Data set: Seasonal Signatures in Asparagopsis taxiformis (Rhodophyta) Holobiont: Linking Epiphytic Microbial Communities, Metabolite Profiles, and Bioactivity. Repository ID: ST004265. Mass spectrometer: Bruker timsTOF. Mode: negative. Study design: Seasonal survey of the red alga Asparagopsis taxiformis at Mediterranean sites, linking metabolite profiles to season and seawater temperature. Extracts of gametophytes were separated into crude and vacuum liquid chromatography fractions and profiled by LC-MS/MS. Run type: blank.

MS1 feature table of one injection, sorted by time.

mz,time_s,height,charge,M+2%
119.9471,27,1.7e4,-,-
126.9051,28,2.5e4,-,-
116.9726,28,3.7e3,-,-
118.9518,29,4.0e3,-,-
352.8633,29,3.0e3,-,-
286.8909,29,2.9e3,-,-
392.8555,29,2.7e3,-,-
246.8986,29,2.4e3,-,-
249.1263,30,9.5e3,-,-
420.1878,30,7.2e3,-,-
440.8605,30,5.2e3,-,-
506.8326,30,4.1e3,-,-
120.0668,30,3.6e3,-,-
612.7970,30,2.9e3,-,-
458.8277,30,2.4e3,-,-
148.0613,30,2.2e3,-,-
546.8263,30,1.9e3,-,-
334.8965,32,1.2e4,-,-
400.8685,32,1.1e4,-,-
239.0779,32,3.3e3,-,-
367.8831,32,2.4e3,-,-
204.9135,32,2.3e3,-,-
347.8871,32,2.2e3,-,-
417.8573,32,2.0e3,-,-
376.9071,32,1.8e3,-,-
294.9042,33,8.0e3,-,-
344.8778,33,2.0e3,-,-
140.9782,33,2.0e3,-,-
416.8424,33,1.7e3,-,-
310.8779,33,1.7e3,-,-
311.8921,34,1.9e3,-,-
361.8666,36,1.8e3,-,-
291.8961,37,1.8e3,-,-
262.9076,72,1.7e3,-,-
235.9053,87,2.0e3,-,-
204.9709,90,1.9e3,-,-
174.9926,94,2.0e3,-,-
364.8732,98,1.7e3,-,-
140.9780,131,1.7e3,-,-
174.9926,145,1.7e3,-,-
